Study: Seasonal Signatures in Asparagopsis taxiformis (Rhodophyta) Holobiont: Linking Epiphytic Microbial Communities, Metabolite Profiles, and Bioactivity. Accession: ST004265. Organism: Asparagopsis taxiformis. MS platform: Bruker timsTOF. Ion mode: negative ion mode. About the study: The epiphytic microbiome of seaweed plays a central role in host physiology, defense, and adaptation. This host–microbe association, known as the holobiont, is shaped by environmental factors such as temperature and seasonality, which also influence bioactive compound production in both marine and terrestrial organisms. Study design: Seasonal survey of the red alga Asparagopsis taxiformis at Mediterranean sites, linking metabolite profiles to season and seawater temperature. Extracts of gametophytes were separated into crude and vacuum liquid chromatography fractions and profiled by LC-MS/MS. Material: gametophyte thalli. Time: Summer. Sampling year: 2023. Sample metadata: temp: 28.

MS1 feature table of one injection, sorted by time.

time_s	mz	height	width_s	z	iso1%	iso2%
423	615.2250	2.4e3	9	-	-	-
423	525.2220	1.8e3	7	-	-	-
423	635.2264	1.7e3	6	-	-	-
425	613.2445	2.0e3	8	-	-	-
426	721.1835	1.5e3	9	-	-	-
429	633.2024	2.3e3	5	-	-	-
430	471.1411	1.7e3	6	-	-	-
430	328.8806	1.6e3	17	-	-	-
432	440.8614	1.9e3	29	-	-	-
434	319.2316	2.5e3	11	-	-	-
434	531.3188	2.4e3	5	-	-	-
434	365.2377	2.1e3	5	-	-	-
435	326.2710	2.5e3	5	-	-	-
435	194.9066	1.3e3	10	-	-	-
436	531.2721	1.7e3	4	-	-	-
437	350.8713	2.1e3	20	-	-	-
438	291.1647	2.5e3	4	-	-	-
439	310.8785	1.9e3	42	-	-	-
439	394.8517	1.5e3	14	-	-	-
439	416.8431	1.5e3	10	-	-	-
439	144.9758	1.4e3	4	-	-	-
440	244.9063	1.9e3	48	-	-	-
442	379.1927	1.8e3	8	-	-	-
445	683.3333	2.1e3	5	-	-	-
447	246.8992	1.4e3	19	-	-	-
448	785.3741	1.9e3	6	-	-	-
451	313.2392	2.0e3	26	-	-	-
451	903.4756	1.4e3	6	-	-	-
451	523.3056	1.4e3	5	-	-	-
452	867.2719	2.4e3	5	-	-	-
456	657.3862	1.6e3	7	-	-	-
458	419.1522	1.8e3	42	-	-	-
460	369.3016	2.1e3	5	-	-	-
461	459.3125	2.4e3	4	-	-	-
461	647.3581	2.0e3	5	-	-	-
464	251.2021	2.0e3	5	-	-	-
464	903.4778	1.8e3	7	-	-	-
465	753.3301	2.1e3	4	-	-	-
466	166.9576	1.4e3	16	-	-	-
476	327.2913	2.2e3	5	-	-	-
477	269.2129	1.1e3	11	-	-	-
479	144.9649	1.5e3	16	-	-	-
479	367.1632	1.4e3	19	-	-	-
483	787.2912	1.7e3	4	-	-	-
487	513.3053	2.2e3	11	-	-	-
489	863.4664	2.5e3	4	-	-	-
490	903.5146	1.9e3	19	-	-	-
494	170.8454	1.2e3	13	-	-	-
495	877.4803	1.6e3	8	-	-	-
496	221.1551	1.2e3	10	-	-	-
499	845.5190	1.7e3	33	-	-	-
500	859.5131	2.3e3	42	-	-	-
504	443.1420	2.4e3	44	-	-	-
504	861.5127	1.1e3	7	-	-	-
506	144.9649	1.5e3	45	-	-	-
510	869.5423	2.3e3	42	-	-	-
511	469.2389	1.5e3	53	-	-	-
513	343.2681	2.1e3	55	-	-	-
514	134.9733	1.8e3	60	-	-	-
517	433.3332	2.0e3	4	-	-	-
519	369.2812	1.1e3	10	-	-	-
521	297.2443	1.8e3	44	-	-	-
521	834.5467	1.5e3	13	-	-	-
522	365.2189	1.4e3	8	-	-	-
523	367.1634	1.0e3	6	-	-	-
527	576.4321	1.2e3	5	-	-	-
528	489.2693	1.6e3	47	-	-	-
528	783.5273	1.5e3	12	-	-	-
528	465.2251	1.5e3	22	-	-	-
530	341.2706	2.3e3	5	-	-	-
532	447.2396	1.9e3	38	-	-	-
532	468.2345	1.5e3	28	-	-	-
533	447.3480	2.4e3	5	-	-	-
533	305.2490	1.9e3	11	-	-	-
533	170.8452	1.6e3	39	-	-	-
534	470.2615	2.0e3	61	-	-	-
534	236.1060	1.4e3	32	-	-	-
536	489.1907	2.1e3	84	-	-	-
536	117.9290	1.7e3	31	-	-	-
536	221.1552	1.3e3	10	-	-	-
539	337.2372	2.4e3	5	-	-	-
543	479.3288	2.5e3	6	-	-	-
543	487.1929	1.9e3	69	-	-	-
543	411.1703	1.7e3	24	-	-	-
543	299.0457	1.4e3	23	-	-	-
544	221.0675	1.4e3	33	-	-	-
545	423.0278	1.9e3	38	-	-	-
547	172.9583	1.6e3	45	-	-	-
547	117.9288	1.5e3	12	-	-	-
547	174.8412	1.2e3	30	-	-	-
548	588.3423	1.9e3	48	-	-	-
548	154.9475	1.6e3	35	-	-	-
548	858.5090	1.6e3	23	-	-	-
548	682.3330	1.5e3	35	-	-	-
550	353.3070	2.1e3	18	-	-	-
550	367.1633	1.4e3	18	-	-	-
551	634.4723	2.5e3	8	-	-	-
551	784.4848	1.6e3	12	-	-	-
554	441.2635	2.0e3	46	-	-	-
558	313.2946	2.2e3	29	-	-	-
